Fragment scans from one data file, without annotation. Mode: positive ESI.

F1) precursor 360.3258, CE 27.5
m/e | Abund
91.0547 | 10000
91.7158 | 690
297.4803 | 450
360.3255 | 4529

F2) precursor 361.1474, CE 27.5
m/e | Abund
70.0659 | 1090
84.0450 | 600
84.0812 | 1080
86.0969 | 760
96.0159 | 560
243.0509 | 630
331.1880 | 780
361.1461 | 10000

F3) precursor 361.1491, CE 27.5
m/e | Abund
76.8949 | 5122
81.0705 | 6572
95.0870 | 5381
119.0190 | 5591
249.0237 | 4900
250.8835 | 4961
272.0406 | 10000
290.0542 | 7222

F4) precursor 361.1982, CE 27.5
m/e | Abund
331.8747 | 310
342.0299 | 310
361.1980 | 10000

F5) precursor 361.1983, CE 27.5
m/e | Abund
56.9614 | 210
230.7535 | 290
276.8057 | 270
291.9228 | 290
361.1978 | 10000

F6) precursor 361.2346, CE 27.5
m/e | Abund
73.0027 | 220
75.9046 | 240
85.9762 | 230
126.1071 | 250
301.8269 | 310
307.0161 | 320
356.8469 | 270
361.2347 | 10000

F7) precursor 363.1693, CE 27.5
m/e | Abund
53.9916 | 4819
81.0708 | 8120
89.0606 | 7539
91.0550 | 9541
93.0703 | 10000
105.0703 | 7368
109.1020 | 8579
135.1175 | 7661

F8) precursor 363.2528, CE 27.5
m/e | Abund
55.0550 | 2720
67.0549 | 7119
79.0549 | 5029
81.0704 | 9258
91.0548 | 8960
93.0704 | 10000
95.0860 | 6548
105.0704 | 5811
107.0857 | 5669
109.1016 | 3169
119.0859 | 5981
121.1014 | 4890
131.0853 | 4341
133.1010 | 4089
145.1012 | 3469
161.1331 | 3940
163.1483 | 2849
175.1485 | 3450
267.2116 | 2729
313.2155 | 4971
331.2271 | 4519
363.2516 | 6230

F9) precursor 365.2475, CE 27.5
m/e | Abund
67.0548 | 9170
79.0547 | 4299
81.0704 | 6250
93.0703 | 5542
95.0498 | 5151
95.0860 | 10000
107.0858 | 6211
119.0857 | 4141
131.0848 | 5771
133.1013 | 4250
148.9089 | 4370
157.1015 | 4641
159.1166 | 6738
183.1184 | 4021
207.1181 | 4700
259.7944 | 4080
365.2421 | 7432

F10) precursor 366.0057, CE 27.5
m/e | Abund
56.9656 | 1240
61.9211 | 640
70.0657 | 1541
120.9712 | 740
131.8589 | 890
149.0237 | 3240
193.0492 | 3979
200.2015 | 2140
293.0656 | 850
340.1662 | 880
342.9895 | 2881
361.0012 | 2649
366.0055 | 10000

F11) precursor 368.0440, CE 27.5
m/e | Abund
55.0550 | 3960
62.0261 | 3000
69.0707 | 5400
70.0658 | 4961
83.0861 | 4441
100.1124 | 7109
105.0700 | 3201
115.1344 | 3250
121.0649 | 4500
178.8810 | 3779
345.0277 | 6992
368.0441 | 10000

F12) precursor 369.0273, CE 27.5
m/e | Abund
55.0553 | 4670
69.0706 | 5430
70.0661 | 3955
76.8874 | 4175
76.9605 | 3691
105.0699 | 4451
119.0867 | 5200
121.0652 | 10000
166.1231 | 9526
297.0076 | 5615

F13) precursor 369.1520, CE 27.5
m/e | Abund
70.0659 | 670
85.0291 | 600
86.0975 | 370
120.0810 | 420
203.0529 | 500
369.1513 | 10000

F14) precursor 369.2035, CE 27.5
m/e | Abund
73.9923 | 260
94.9425 | 270
145.9773 | 340
152.0316 | 320
222.8076 | 300
339.0135 | 340
369.2035 | 10000

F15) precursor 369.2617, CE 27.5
m/e | Abund
56.9655 | 990
67.0550 | 2000
69.0705 | 2681
81.0705 | 1200
84.0813 | 2600
101.0969 | 1220
109.1016 | 1920
149.9390 | 970
190.9539 | 1580
221.9497 | 1210
308.3641 | 1300
369.2604 | 10000

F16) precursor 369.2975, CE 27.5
m/e | Abund
51.0403 | 140
56.9655 | 190
71.0863 | 130
91.0548 | 190
95.0861 | 280
267.7752 | 190
315.7415 | 190
369.2972 | 10000

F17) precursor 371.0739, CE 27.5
m/e | Abund
69.0344 | 8711
70.0658 | 8989
72.0350 | 6089
113.9149 | 6841
114.0737 | 7920
137.0606 | 8628
152.1292 | 6431
182.2068 | 6450
371.0715 | 10000

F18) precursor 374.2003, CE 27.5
m/e | Abund
56.9656 | 4351
71.0499 | 470
74.9703 | 420
110.9754 | 600
128.9862 | 1160
146.9965 | 1170
152.0022 | 1090
170.0125 | 910
196.1058 | 620
286.1125 | 980
315.1624 | 3669
333.1743 | 3110
356.1894 | 10000
361.7374 | 630
374.2000 | 2130

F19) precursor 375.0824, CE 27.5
m/e | Abund
132.1528 | 450
171.8115 | 490
200.9226 | 370
206.1958 | 470
293.0297 | 740
311.0409 | 500
329.0508 | 3391
334.0585 | 1541
347.0611 | 1120
351.0855 | 510
352.0665 | 5732
375.0822 | 10000

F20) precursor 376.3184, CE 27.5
m/e | Abund
53.0106 | 210
68.1013 | 260
73.0885 | 250
91.0442 | 260
140.1607 | 260
141.8703 | 340
166.0189 | 280
213.2409 | 310
302.3072 | 320
376.3183 | 10000

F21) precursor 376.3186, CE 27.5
m/e | Abund
95.0495 | 710
100.8882 | 890
150.9135 | 780
190.2335 | 940
203.0385 | 910
249.8678 | 860
376.3191 | 10000

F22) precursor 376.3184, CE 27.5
m/e | Abund
54.8601 | 370
63.1158 | 280
64.4155 | 280
92.1685 | 310
99.5707 | 290
119.6006 | 390
144.3692 | 340
176.4698 | 350
205.3449 | 390
208.8438 | 350
231.8407 | 360
333.5797 | 380
376.3180 | 10000

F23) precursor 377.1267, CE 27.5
m/e | Abund
56.9655 | 10000
71.0857 | 5571
81.0705 | 7192
88.1127 | 9038
139.9139 | 5142
144.0374 | 5601
185.8603 | 5718
263.1846 | 5649
325.3325 | 7319

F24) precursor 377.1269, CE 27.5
m/e | Abund
56.9657 | 10000
75.0448 | 1550
220.0280 | 3440
302.0691 | 2350
343.0957 | 4651

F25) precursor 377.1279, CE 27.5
m/e | Abund
60.0815 | 2050
68.0500 | 470
84.0450 | 440
95.0609 | 960
107.0607 | 430
122.0272 | 590
127.0320 | 2080
148.0395 | 1281
149.0471 | 1730
180.0111 | 2871
184.0899 | 520
228.0585 | 640
240.0774 | 970
241.0844 | 10000
256.0540 | 530
274.0642 | 7041
333.1373 | 8081

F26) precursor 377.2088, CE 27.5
m/e | Abund
64.3408 | 730
64.3791 | 760
66.4469 | 630
73.4318 | 630
108.3828 | 740
119.3319 | 750
120.6696 | 770
193.2863 | 810
202.7670 | 850
377.2083 | 10000

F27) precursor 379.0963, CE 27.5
m/e | Abund
56.9656 | 2830
191.0012 | 1970
209.0120 | 4529
214.0173 | 1290
227.0219 | 1010
232.0277 | 2791
247.0634 | 1020
255.0440 | 1130
271.0636 | 1930
279.0312 | 1060
289.0737 | 2419
294.0793 | 1689
297.0428 | 3789
312.0905 | 2290
315.0534 | 6211
320.0583 | 3840
333.0633 | 3320
335.1061 | 1870
338.0694 | 10000
356.0804 | 3181
361.0855 | 2949
379.0963 | 2700

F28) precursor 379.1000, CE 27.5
m/e | Abund
70.0657 | 9131
72.0815 | 3701
84.0812 | 5859
86.0971 | 5068
147.1332 | 2820
187.0868 | 3469
316.7022 | 3540
379.0998 | 10000

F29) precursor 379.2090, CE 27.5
m/e | Abund
70.0659 | 590
91.0547 | 350
103.8752 | 460
112.0379 | 540
165.0557 | 460
216.0140 | 550
270.0875 | 540
308.1269 | 560
338.0701 | 800
340.2759 | 550
367.7274 | 470
379.2101 | 10000

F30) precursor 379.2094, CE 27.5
m/e | Abund
56.9655 | 1100
117.9091 | 650
158.1490 | 760
181.0288 | 960
196.0149 | 820
275.9377 | 740
297.9906 | 1591
329.7906 | 840
379.2075 | 10000

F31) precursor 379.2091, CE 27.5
m/e | Abund
116.9870 | 660
190.8325 | 620
316.0007 | 1000
338.0714 | 1000
379.2080 | 10000

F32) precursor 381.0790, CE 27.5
m/e | Abund
58.8981 | 1541
72.9609 | 1920
112.9168 | 1670
223.0867 | 2000
277.2780 | 1920
298.1093 | 2271
381.0798 | 10000

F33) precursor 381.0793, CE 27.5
m/e | Abund
63.0241 | 1040
87.9459 | 1150
88.0786 | 1080
133.0256 | 1281
175.9702 | 1510
238.3027 | 1520
249.9313 | 1470
381.0790 | 10000

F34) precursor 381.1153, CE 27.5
m/e | Abund
57.4105 | 100
58.8667 | 110
67.8165 | 120
94.2721 | 100
157.7561 | 130
170.6906 | 110
252.7187 | 140
381.1154 | 10000

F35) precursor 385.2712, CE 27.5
m/e | Abund
77.0641 | 1090
165.0904 | 1530
203.0300 | 1250
355.2570 | 1570
382.3307 | 1530
385.2675 | 10000

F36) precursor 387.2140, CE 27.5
m/e | Abund
132.9517 | 250
210.0061 | 270
270.3371 | 280
352.8951 | 280
387.2136 | 10000

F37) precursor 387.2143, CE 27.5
m/e | Abund
82.9736 | 430
105.0703 | 10000
205.0042 | 430
387.2128 | 5190

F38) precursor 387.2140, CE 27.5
m/e | Abund
63.6616 | 290
74.7639 | 330
78.8529 | 310
92.8265 | 400
99.1975 | 350
105.0702 | 1170
113.5835 | 330
163.3391 | 380
249.9162 | 400
264.3967 | 390
369.4619 | 380
387.2134 | 10000

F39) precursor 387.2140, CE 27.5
m/e | Abund
57.0706 | 370
79.9352 | 370
81.0702 | 360
139.8942 | 390
173.1887 | 370
175.0161 | 800
307.7471 | 510
331.1318 | 480
387.2134 | 10000

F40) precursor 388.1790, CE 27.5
m/e | Abund
56.9655 | 4741
59.0498 | 540
202.1036 | 660
301.1481 | 1190
319.1579 | 6782
337.1702 | 1010
342.1717 | 3679
360.1821 | 1460
365.1637 | 1080
388.1788 | 10000

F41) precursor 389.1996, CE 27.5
m/e | Abund
56.9656 | 10000
85.9154 | 2900
99.9195 | 3340
105.0342 | 6138
138.0571 | 3110
387.2329 | 3511

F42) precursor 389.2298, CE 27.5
m/e | Abund
74.9445 | 220
166.9318 | 270
319.9460 | 330
365.9087 | 300
389.2294 | 10000

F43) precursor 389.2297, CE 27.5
m/e | Abund
67.0552 | 370
70.0429 | 400
81.0704 | 490
108.8715 | 460
156.0441 | 440
182.9493 | 500
330.0014 | 440
345.2392 | 2959
389.2293 | 10000

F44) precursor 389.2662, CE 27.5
m/e | Abund
62.9065 | 680
81.0705 | 800
84.0073 | 780
98.0185 | 1000
145.8502 | 950
252.0480 | 1010
331.9383 | 970
389.2670 | 10000

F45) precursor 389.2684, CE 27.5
m/e | Abund
67.0549 | 8018
79.0549 | 5830
81.0704 | 9600
91.0547 | 10000
93.0704 | 9912
95.0861 | 7031
105.0702 | 7402
107.0859 | 5649
109.0651 | 3491
109.1016 | 3679
117.0701 | 3779
119.0856 | 6499
121.1014 | 4180
131.0857 | 6011
133.1012 | 6201
135.1169 | 4109
143.0857 | 3779
145.1014 | 3931
159.1173 | 3181
339.2307 | 3230
357.2423 | 3411
389.2658 | 5630

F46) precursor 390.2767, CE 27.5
m/e | Abund
164.9850 | 1880
229.9470 | 1960
329.8198 | 2159
350.2632 | 2820
390.2771 | 10000

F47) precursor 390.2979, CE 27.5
m/e | Abund
70.0659 | 1660
113.0166 | 1340
120.9041 | 1210
145.9385 | 1410
149.0237 | 1920
163.8969 | 1310
216.8743 | 1541
390.2971 | 10000

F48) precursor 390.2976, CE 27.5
m/e | Abund
75.9708 | 590
308.1644 | 690
375.7617 | 830
390.2974 | 10000

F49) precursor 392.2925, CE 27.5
m/e | Abund
59.3262 | 8589
67.3631 | 8530
75.6542 | 7632
128.4772 | 9028
138.3836 | 10000
239.3247 | 9058

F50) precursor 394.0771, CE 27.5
m/e | Abund
60.0479 | 400
153.9905 | 440
168.1378 | 500
252.8677 | 490
321.8814 | 480
329.0503 | 7798
334.0561 | 1120
347.0625 | 2350
352.0662 | 10000
353.0609 | 530
371.0592 | 1410
375.0820 | 9678
376.0856 | 690
394.0774 | 8911

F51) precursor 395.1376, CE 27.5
m/e | Abund
74.6530 | 9106
83.0355 | 7900
114.6080 | 9404
117.1866 | 10000
141.8815 | 9443
238.9299 | 9902

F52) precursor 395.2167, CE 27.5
m/e | Abund
62.9825 | 10000
351.2268 | 1370
395.2160 | 2700

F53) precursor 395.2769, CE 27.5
m/e | Abund
65.0703 | 570
81.0701 | 660
87.1234 | 750
95.0861 | 1100
181.0578 | 860
208.0645 | 660
300.3470 | 710
395.2773 | 10000

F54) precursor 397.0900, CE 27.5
m/e | Abund
56.9653 | 1730
140.9579 | 2130
181.8249 | 2300
284.8157 | 2440
298.2796 | 2430
397.0871 | 10000

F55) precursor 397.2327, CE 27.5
m/e | Abund
62.9824 | 1350
66.9771 | 1100
81.0706 | 1510
92.0537 | 980
107.0302 | 1010
109.8560 | 1180
155.1100 | 1230
165.8565 | 1050
193.8556 | 1170
201.1645 | 1110
343.3294 | 1429
365.2055 | 10000
397.2322 | 4519

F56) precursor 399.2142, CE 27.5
m/e | Abund
65.2933 | 750
120.5635 | 990
232.3613 | 970
383.7229 | 860
399.2134 | 10000

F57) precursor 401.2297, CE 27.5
m/e | Abund
51.9160 | 360
133.8314 | 500
278.1646 | 530
358.8574 | 590
401.2291 | 10000

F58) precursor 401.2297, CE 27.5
m/e | Abund
51.9160 | 360
133.8314 | 500
278.1646 | 530
358.8574 | 590
401.2291 | 10000

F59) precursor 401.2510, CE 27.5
m/e | Abund
55.9061 | 170
129.9691 | 230
156.1428 | 280
251.0870 | 210
264.9765 | 230
352.2495 | 240
401.2508 | 10000

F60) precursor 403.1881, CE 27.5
m/e | Abund
67.5892 | 9738
69.2625 | 8868
81.1443 | 7716
83.6301 | 8947
99.7729 | 8744
139.6197 | 9372
185.5561 | 9822
191.5187 | 10000
221.0643 | 9600
275.2345 | 9822

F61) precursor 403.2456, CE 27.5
m/e | Abund
50.9479 | 110
71.9517 | 130
75.8979 | 160
103.0770 | 140
215.2581 | 160
403.2449 | 10000

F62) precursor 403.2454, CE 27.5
m/e | Abund
56.9821 | 150
77.9508 | 180
185.8351 | 220
190.1857 | 210
403.2449 | 10000

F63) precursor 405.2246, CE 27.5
m/e | Abund
56.9743 | 290
70.0661 | 320
189.8034 | 410
262.9451 | 370
343.2268 | 840
361.2332 | 970
369.2054 | 860
387.2133 | 3311
405.2244 | 10000

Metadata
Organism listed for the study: Marchantia polymorpha
Acquired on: Q Exactive
Dataset: Reference metabolome of Marchantia polymorpha, several tissues, redundant spectra removed
